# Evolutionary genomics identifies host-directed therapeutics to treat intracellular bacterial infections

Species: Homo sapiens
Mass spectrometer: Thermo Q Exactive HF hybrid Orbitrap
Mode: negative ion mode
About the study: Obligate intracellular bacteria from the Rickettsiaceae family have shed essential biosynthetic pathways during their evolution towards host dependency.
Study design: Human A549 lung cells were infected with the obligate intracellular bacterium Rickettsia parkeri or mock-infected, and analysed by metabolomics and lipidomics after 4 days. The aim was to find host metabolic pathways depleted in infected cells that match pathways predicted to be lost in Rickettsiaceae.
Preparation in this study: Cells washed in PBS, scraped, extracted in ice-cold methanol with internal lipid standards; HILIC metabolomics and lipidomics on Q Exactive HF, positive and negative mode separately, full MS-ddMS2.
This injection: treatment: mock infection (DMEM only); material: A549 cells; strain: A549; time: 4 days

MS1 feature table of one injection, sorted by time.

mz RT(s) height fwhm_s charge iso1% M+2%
635.5091 132 3.6e5 3 1 47 -
467.2392 132 3.4e5 3 1 27 -
453.2237 132 2.8e5 3 - - -
607.4745 132 1.8e5 2 - - -
241.2171 133 7.7e5 6 1 20 -
388.2109 133 3.2e5 3 - - -
399.2206 133 2.5e5 3 - - -
259.2431 133 2.1e5 3 - - -
488.2839 133 1.7e5 4 1 48 -
450.2992 134 3.5e5 4 - - -
532.3048 134 4.0e5 4 - - -
428.3381 135 1.8e5 5 - - -
437.2910 136 9.5e5 3 1 31 -
413.2466 136 3.3e5 3 1 27 35
423.2756 137 5.2e5 3 1 30 -
523.3239 137 1.9e5 4 1 28 -
556.3051 137 2.0e5 3 - - -
530.3257 139 2.6e5 3 1 32 -
349.2419 139 2.8e5 4 1 26 -
480.3460 142 1.9e5 3 - - -
494.3621 142 2.1e5 3 - - -
413.2910 142 4.1e5 4 1 24 -
399.2751 143 1.8e5 4 - - -
361.2362 143 2.5e5 4 1 27 -
281.2399 143 2.2e5 4 - - -
450.2992 143 4.3e5 3 1 27 -
585.3527 149 3.0e5 3 - - -
558.3337 149 2.2e5 3 - - -
651.3700 149 2.1e5 3 - - -
565.3631 150 7.5e5 3 1 26 -
508.3407 150 7.2e5 3 1 29 -
664.3821 150 5.2e5 3 1 44 -
434.2582 150 2.1e5 4 - - -
650.3663 150 4.8e5 3 - - -
361.2361 151 4.4e5 3 1 30 -
301.7929 151 3.0e5 5 - - -
443.2398 151 2.2e5 1 - - -
347.2204 151 1.9e5 3 - - -
301.7885 152 2.5e5 3 - - -
285.2586 152 1.9e5 2 - - -
